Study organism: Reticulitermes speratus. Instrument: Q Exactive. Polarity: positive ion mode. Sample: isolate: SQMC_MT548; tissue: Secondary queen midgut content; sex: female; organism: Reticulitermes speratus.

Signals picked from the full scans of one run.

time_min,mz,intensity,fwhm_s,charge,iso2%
36.09,617.5136,3.9e4,14,-,-
36.09,804.5752,3.1e4,60,-,-
36.09,337.2734,3.1e4,12,-,-
36.09,304.1933,3.0e4,58,-,-
36.12,660.5568,9.8e4,10,1,-
36.12,682.4890,4.4e4,10,-,-
36.12,838.6389,2.8e4,45,-,-
36.12,338.0089,2.3e4,66,-,-
36.16,733.5859,6.0e4,10,-,-
36.16,548.5312,3.6e4,22,-,-
36.16,322.8682,3.2e4,89,-,-
36.16,599.5045,2.8e4,14,-,-
36.16,310.8407,2.4e4,47,-,-
36.16,335.2219,2.3e4,46,-,-
36.16,281.0999,2.2e4,28,-,-
36.19,812.5411,6.0e4,20,-,-
36.19,1148.3259,4.8e4,8,-,-
36.19,304.2628,4.4e4,47,-,-
36.19,563.4649,4.1e4,12,-,-
36.19,372.8831,3.6e4,45,-,-
36.22,304.8957,1.0e5,96,-,-
36.22,546.4902,4.7e4,12,-,-
36.22,1146.3282,4.3e4,8,-,-
36.22,800.5575,3.4e4,14,1,-
36.22,336.8434,2.5e4,62,-,-
36.22,342.9622,2.4e4,40,-,-
36.25,502.4835,7.9e4,12,1,-
36.25,622.5409,6.8e4,14,1,-
36.25,643.4701,3.7e4,12,1,-
36.25,789.5492,2.9e4,45,-,-
36.25,556.4728,2.4e4,29,-,-
36.29,770.5105,1.1e5,10,1,17
36.29,702.5886,4.2e4,28,-,-
36.29,380.0164,2.7e4,43,-,-
36.32,699.5800,1.2e5,18,1,-
36.32,721.5619,4.3e4,14,-,-
36.32,449.3991,3.7e4,10,-,-
36.32,792.4916,3.6e4,12,1,-
36.32,776.5178,2.8e4,12,-,-
36.32,274.8732,2.4e4,48,-,-
36.32,732.5269,2.4e4,31,-,-
36.32,555.3542,2.3e4,31,-,-
36.35,718.5943,6.1e4,32,-,-
36.35,554.5510,4.6e4,18,1,-
36.35,422.1029,2.7e4,35,-,-
36.35,740.4996,2.5e4,8,-,-
36.35,737.5359,2.4e4,25,-,-
36.38,742.6201,3.2e4,22,-,-
36.38,294.8671,3.0e4,85,-,-
36.42,711.5969,5.4e4,30,-,-
36.42,770.6068,4.2e4,15,1,-
36.45,758.5702,1.3e5,17,1,-
36.45,754.6198,2.8e4,13,-,-
36.45,304.3098,2.6e4,41,-,-
36.45,449.3603,2.4e4,87,-,-
36.48,731.5224,4.9e4,35,-,-
36.48,715.5485,3.2e4,51,-,-
36.48,916.7403,2.7e4,12,-,-
36.48,323.9572,2.3e4,35,-,-
36.51,710.5936,1.2e5,34,-,-
36.51,800.5571,6.1e4,18,-,-
36.51,625.4228,3.8e4,10,-,-
36.51,780.5520,3.7e4,15,-,-
36.54,558.5094,1.1e5,11,1,-
36.54,784.5834,9.8e4,14,1,-
36.54,252.8822,4.9e4,40,-,-
36.54,332.9594,2.9e4,25,-,-
36.58,563.4651,6.6e4,14,1,-
36.58,623.5437,3.0e4,12,-,-
36.61,781.6200,6.4e4,16,1,-
36.61,363.9675,2.3e4,20,-,-
36.64,704.5579,4.9e4,16,-,-
36.64,290.9126,2.7e4,95,-,-
36.64,310.9774,2.4e4,77,-,-
36.64,302.9337,2.3e4,66,-,-
36.64,411.2509,2.3e4,10,-,-
36.64,361.9127,2.2e4,47,-,-
36.68,790.5158,6.9e4,8,-,-
36.68,794.6065,5.3e4,12,-,-
36.68,578.5515,4.7e4,16,-,-
36.68,549.5432,4.3e4,10,-,-
36.72,634.5173,1.1e5,12,1,-
36.72,798.6375,9.1e4,12,-,-
36.72,774.5399,7.6e4,14,1,-
36.72,618.5434,7.6e4,16,-,-
36.72,401.2620,7.1e4,32,-,-
36.72,916.5696,4.4e4,37,-,-
36.72,457.2717,3.5e4,44,-,-
36.72,432.2808,3.4e4,14,-,-
36.75,285.2420,5.3e4,18,-,-
36.75,364.9863,2.8e4,142,-,-
36.75,500.4679,2.8e4,12,-,-
36.75,395.2767,2.7e4,48,-,-
36.75,241.2161,2.5e4,56,-,-
36.78,430.2436,1.0e5,354,-,-
36.78,888.5428,9.5e4,17,1,105
36.78,413.7855,9.4e4,17,2,-
36.78,799.6069,8.5e4,12,2,-
36.78,788.6781,7.4e4,12,-,-
36.78,339.2892,6.7e4,12,-,-
36.78,698.5937,6.1e4,27,-,-
36.78,490.3180,6.1e4,23,-,-
36.78,940.5576,5.9e4,15,-,-
36.78,818.5874,5.0e4,12,2,-
36.78,612.5560,4.8e4,10,-,-
36.78,887.5402,4.2e4,15,-,-
36.78,251.1852,3.7e4,26,-,-
36.78,226.1590,3.5e4,24,-,-
36.78,304.1927,3.2e4,17,-,-
36.78,223.0636,3.0e4,79,-,-
36.78,247.1046,2.6e4,194,-,-
36.78,567.4993,2.6e4,10,-,-
36.78,250.1186,2.6e4,20,-,-
36.78,318.2275,2.6e4,49,-,-
36.81,549.4872,1.1e5,12,1,-
36.81,926.4977,9.2e4,12,-,-
36.81,908.5728,8.5e4,15,1,-
36.81,636.5560,7.3e4,17,-,-
36.81,224.1857,6.9e4,355,-,-
36.81,868.5589,6.3e4,15,-,-
36.81,956.5312,6.0e4,17,-,-
36.81,884.5333,5.8e4,10,-,-
36.81,924.5419,4.9e4,15,-,-
36.81,285.9689,4.8e4,14,-,-
36.81,904.5856,4.0e4,13,-,-
36.81,802.5957,3.4e4,24,-,-
36.81,856.5908,3.2e4,11,-,-
36.81,452.3220,3.1e4,164,-,-
36.81,657.4868,3.0e4,10,-,-
36.81,386.2538,2.7e4,8,-,-
36.81,345.1310,2.6e4,84,-,-
36.81,251.1641,2.6e4,89,-,-
36.81,328.2847,2.5e4,73,-,-
36.81,230.2478,2.3e4,84,-,-
36.81,289.2366,2.3e4,49,-,-
36.85,811.0996,5.2e4,8,-,-
36.85,446.2913,4.8e4,23,-,-
36.85,436.3421,4.5e4,27,-,-
36.85,512.3310,3.8e4,58,-,-
36.85,682.4886,3.4e4,19,-,-
36.85,380.0170,3.2e4,25,-,-
36.85,371.1677,3.2e4,25,-,-
36.85,465.1443,2.6e4,31,-,-
36.85,297.0824,2.4e4,43,-,-
36.88,265.1381,6.5e4,65,-,-
36.88,660.5563,5.9e4,17,-,-
36.88,827.4835,3.8e4,11,-,-
36.88,228.9785,3.6e4,100,-,-
36.88,833.2423,3.2e4,107,-,-
36.88,256.2633,2.7e4,37,-,-
36.88,375.0065,2.6e4,19,-,-
36.88,249.1847,2.5e4,17,-,-
36.92,812.5111,8.1e4,13,-,-
36.92,804.4708,7.7e4,13,-,-
36.92,716.5590,5.5e4,15,1,-
36.92,850.4669,4.6e4,13,-,-
36.92,806.5084,3.6e4,11,-,-
36.96,360.9904,7.2e4,17,-,-
36.96,784.4824,4.6e4,11,-,-
36.96,645.4500,2.9e4,9,-,-
36.96,696.5768,2.8e4,14,-,-
36.96,731.6080,2.7e4,25,-,-
36.96,395.0714,2.4e4,15,-,-
37.00,776.5572,1.0e5,13,1,-
37.00,792.5308,1.0e5,13,1,-
37.00,624.5202,8.0e4,23,-,-
37.00,841.6599,5.5e4,47,-,-
37.00,742.5372,4.0e4,8,-,-
37.00,700.5735,3.7e4,39,-,-
37.00,337.1961,2.8e4,37,-,-
37.03,720.5543,1.1e5,10,1,-
37.03,786.3090,4.1e4,16,1,-
37.03,293.8840,2.9e4,89,-,-
37.06,724.6452,5.7e4,12,1,-
37.06,723.5774,5.1e4,29,-,-
37.06,571.9050,3.6e4,13,-,-
37.06,834.2408,3.1e4,12,-,-
37.06,741.5641,2.9e4,16,-,-
37.06,378.9779,2.3e4,13,-,-
37.09,655.4702,1.2e5,12,1,-
37.09,724.6094,1.0e5,31,-,-
37.09,853.3793,9.8e4,10,-,-
37.09,739.5518,4.8e4,14,1,-
37.09,639.4963,3.8e4,17,-,-
37.09,712.5646,3.6e4,10,-,-
37.09,304.2717,3.1e4,17,-,-
37.12,757.5386,9.9e4,31,-,-
37.12,562.5563,8.8e4,12,1,-
37.12,330.9659,2.3e4,12,-,-
37.15,774.5383,1.1e5,9,1,-
37.15,745.5379,5.6e4,20,-,-
37.15,577.4803,5.1e4,12,-,-
37.15,671.4653,4.8e4,14,-,-
37.15,304.1897,3.4e4,16,-,-
37.15,446.1206,3.1e4,55,-,-
37.15,304.3001,3.0e4,47,-,-
37.15,388.8571,2.4e4,14,-,-
37.20,593.4547,1.2e5,12,1,-
37.20,650.5359,1.1e5,16,1,-
37.20,756.6346,9.6e4,11,1,-
37.20,568.5579,9.3e4,10,-,-
37.20,794.5917,4.8e4,9,-,-
37.20,618.5087,4.7e4,12,-,-
37.20,761.5894,4.5e4,16,-,-
37.20,311.2574,3.7e4,18,-,-
37.20,724.5819,2.6e4,16,-,-
37.20,355.2844,2.6e4,33,-,-
37.20,336.0079,2.3e4,23,-,-
37.23,802.4898,9.2e4,10,-,-
37.23,756.5910,8.6e4,11,1,-
37.23,572.5252,8.4e4,15,1,-
37.23,590.5520,7.1e4,10,-,-
37.23,725.6126,6.2e4,35,-,-
37.23,884.4515,5.5e4,12,-,-
37.23,773.6544,5.3e4,16,-,-
37.23,697.2274,4.6e4,35,-,-
37.23,804.4868,4.5e4,8,-,-
37.23,936.4681,3.9e4,8,-,-
37.23,817.4002,3.8e4,16,-,-
37.23,884.5229,3.5e4,8,-,-
37.23,675.4776,3.0e4,12,-,-
37.23,558.4888,2.8e4,15,-,-
37.23,778.5697,2.7e4,20,-,-
37.23,676.2980,2.6e4,34,-,-
37.23,295.1501,2.6e4,110,-,-
37.23,819.5950,2.5e4,18,-,-
37.27,845.4905,1.1e5,13,-,-
37.27,560.5406,7.9e4,13,1,-
37.27,859.5368,6.7e4,10,-,-
37.27,874.4966,5.7e4,12,1,-
37.27,890.4655,5.0e4,12,-,-
37.27,520.3331,4.3e4,144,-,-
37.27,222.1700,3.5e4,71,-,-
37.27,728.6051,3.2e4,20,-,-
37.27,630.5437,3.1e4,8,-,-
37.27,711.5967,3.0e4,38,-,-
37.27,254.2115,2.7e4,34,-,-
37.30,927.5273,5.5e4,10,-,-
37.30,943.4997,4.8e4,14,-,-
37.30,882.4928,4.6e4,12,-,-
37.30,906.4352,4.3e4,8,-,-
37.30,904.4776,4.2e4,10,-,-
37.30,606.5252,3.7e4,12,-,-
37.30,593.5145,3.3e4,20,-,-
37.30,762.6267,3.2e4,27,-,-
37.34,575.5033,1.3e5,17,1,-
37.34,754.6201,8.6e4,10,1,-
37.34,626.4913,8.5e4,10,-,-
37.34,638.5721,8.3e4,12,1,-
37.34,313.2733,7.9e4,12,-,-
37.34,568.5665,7.5e4,10,1,-
37.34,716.5588,5.7e4,8,-,-
37.34,742.6195,4.7e4,12,-,-
37.34,433.2144,3.7e4,56,-,-
37.34,476.3068,3.3e4,109,-,-
37.34,783.5531,2.9e4,14,-,-
37.34,465.1447,2.7e4,16,-,-
37.34,891.4840,2.6e4,12,-,-
37.37,644.5233,1.3e5,24,1,-
37.37,627.4976,1.1e5,12,1,-
37.37,794.5677,4.4e4,10,-,-
37.37,1222.3451,4.3e4,10,-,-
37.37,740.4648,4.0e4,61,-,-
37.37,392.9938,3.1e4,192,-,-
37.37,359.9939,2.6e4,16,-,-
37.37,1220.3451,2.3e4,8,-,-
37.40,304.2665,7.0e4,24,-,-
37.40,299.2580,4.0e4,31,-,-
37.43,563.5026,5.8e4,14,-,-
37.43,395.0715,2.7e4,24,-,-
37.47,742.5752,4.6e4,14,-,-
37.47,304.1930,3.2e4,14,-,-
37.47,226.1590,2.4e4,81,-,-
37.50,674.6443,9.3e4,10,-,-
37.50,840.6570,8.6e4,49,-,-
37.50,743.5768,3.8e4,12,-,-
37.50,761.6533,3.6e4,20,-,-
37.50,335.0327,3.3e4,213,-,-
37.50,512.3306,3.0e4,34,-,-
37.50,241.2162,2.7e4,70,-,-
37.50,377.0186,2.3e4,47,-,-
37.50,227.2005,2.3e4,148,-,-
37.53,701.4939,1.1e5,10,1,-
37.53,657.4285,5.7e4,10,-,-
37.53,741.4464,5.7e4,10,-,-
37.53,734.5681,4.1e4,16,-,-
37.53,422.2901,2.9e4,59,-,-
37.53,388.3422,2.5e4,47,-,-
37.53,266.9379,2.5e4,65,-,-
37.53,751.6276,2.4e4,61,-,-
37.57,650.5714,7.8e4,12,1,-
37.57,771.4692,7.6e4,12,1,-
37.57,680.5639,7.4e4,10,-,-
37.57,715.4445,7.4e4,10,1,-
37.57,732.4988,7.3e4,12,-,-
37.57,718.4479,6.1e4,13,-,-
37.57,742.4618,5.4e4,12,-,-
37.57,787.4426,4.8e4,12,-,-
37.57,524.5400,4.2e4,16,-,-
37.57,699.4710,4.2e4,12,-,-
37.57,702.5368,3.5e4,26,1,-
37.57,379.0974,3.3e4,16,-,-
37.57,279.1841,3.2e4,41,-,-
37.57,571.9057,3.1e4,43,-,-
37.57,225.1485,2.9e4,35,-,-
37.57,354.1153,2.9e4,125,-,-
37.57,306.2636,2.7e4,47,-,-
37.57,873.5467,2.7e4,40,-,-
37.57,366.8661,2.6e4,55,-,-
37.57,369.1250,2.5e4,73,-,-
37.57,224.1282,2.3e4,136,-,-
37.60,709.4995,1.2e5,13,1,-
37.60,236.9083,6.1e4,31,-,-
37.60,295.9565,6.1e4,245,-,-
37.60,667.5270,5.8e4,12,1,-
37.60,235.1904,4.3e4,13,-,-
37.60,307.2561,3.5e4,17,-,-
37.60,290.9126,3.5e4,90,-,-
37.60,237.1638,3.1e4,215,-,-
37.60,614.1812,2.7e4,39,-,-
37.60,336.0080,2.6e4,84,-,-
37.60,224.9562,2.5e4,61,-,-
37.60,255.2317,2.4e4,20,-,-
37.63,304.2299,8.1e4,117,-,-
37.63,780.6349,3.6e4,23,-,-
37.63,330.9661,3.3e4,49,-,-
37.63,388.8572,2.7e4,78,-,-
37.63,239.1641,2.2e4,31,-,-
37.63,271.2267,2.2e4,70,-,-
37.66,288.9220,5.5e4,94,-,-
37.66,750.6246,4.5e4,59,-,-
37.66,590.5488,3.5e4,14,-,-
37.66,431.2381,2.5e4,19,-,-
37.69,348.9222,3.0e4,10,-,-
37.69,249.1848,2.9e4,25,-,-
37.69,628.5672,2.9e4,12,-,-
37.72,744.5901,5.4e4,12,-,-
37.76,603.4964,1.2e5,10,-,-
37.76,620.4739,1.0e5,14,-,-
37.76,648.5329,9.9e4,14,1,14
37.76,632.5592,8.1e4,14,1,-
37.76,592.5668,7.3e4,12,-,-
37.76,603.5237,6.4e4,24,-,-
37.76,602.5483,3.7e4,40,-,-
37.76,748.6161,3.3e4,16,-,-
37.76,804.6385,3.3e4,14,-,-
37.76,606.5226,2.9e4,14,-,-
37.76,820.5237,2.7e4,10,-,-
37.76,340.0633,2.6e4,72,-,-
37.79,782.5684,8.3e4,16,1,-
37.79,798.5415,8.2e4,14,1,-
37.79,587.5481,5.2e4,10,-,-
37.79,618.5224,4.2e4,27,-,-
37.79,772.6212,3.9e4,17,-,-
37.79,856.6821,2.6e4,12,-,-
37.79,600.5485,2.5e4,8,-,-
37.79,638.5367,2.3e4,10,-,-
37.82,794.5676,7.2e4,12,1,-
37.82,810.5404,4.1e4,19,-,-
37.82,607.4702,2.8e4,12,-,-
37.82,326.8867,2.2e4,31,-,-
37.86,660.5568,5.7e4,10,-,-
37.86,304.2337,4.9e4,27,-,-
37.86,742.5745,4.5e4,10,-,-
37.86,612.5200,2.4e4,10,-,-
37.90,768.6347,3.4e4,39,-,-
37.92,714.5881,7.3e4,13,1,-
37.92,254.2115,2.7e4,64,-,-
37.92,735.5176,2.5e4,21,-,-
37.95,626.5356,9.7e4,9,-,-
37.95,676.2982,2.9e4,29,-,-
37.98,914.7244,7.4e4,13,1,-
37.98,794.6511,2.9e4,13,-,-
37.98,457.2716,2.8e4,76,-,-
37.98,310.9773,2.6e4,58,-,-
37.98,359.9934,2.6e4,68,-,-
37.98,935.6560,2.5e4,7,-,-
38.01,806.6505,5.3e4,11,1,-
38.01,274.9385,2.3e4,20,-,-
38.01,589.5188,2.3e4,8,-,-
38.04,648.5330,1.1e5,14,-,-
38.04,632.5591,9.7e4,14,1,-
38.04,791.5822,5.2e4,25,-,-
38.04,796.6194,3.5e4,16,-,-
38.04,669.4862,3.4e4,12,1,-
38.04,560.4711,3.3e4,10,-,-
38.04,600.5204,3.1e4,17,-,-
38.04,254.8810,2.6e4,193,-,-
38.08,648.5572,5.1e4,12,1,-
38.08,304.3075,3.1e4,19,-,-
38.08,593.5698,2.6e4,33,-,-
38.11,712.6092,7.4e4,39,-,-
38.11,762.6256,6.2e4,18,1,-
38.11,465.3341,2.8e4,72,-,-
38.14,573.4435,1.3e5,10,1,-
38.14,744.5849,9.2e4,28,1,-
38.14,775.6053,4.1e4,18,-,-
38.14,787.6684,3.7e4,14,-,-
38.14,276.1210,2.9e4,141,-,-
38.14,336.8435,2.5e4,84,-,-
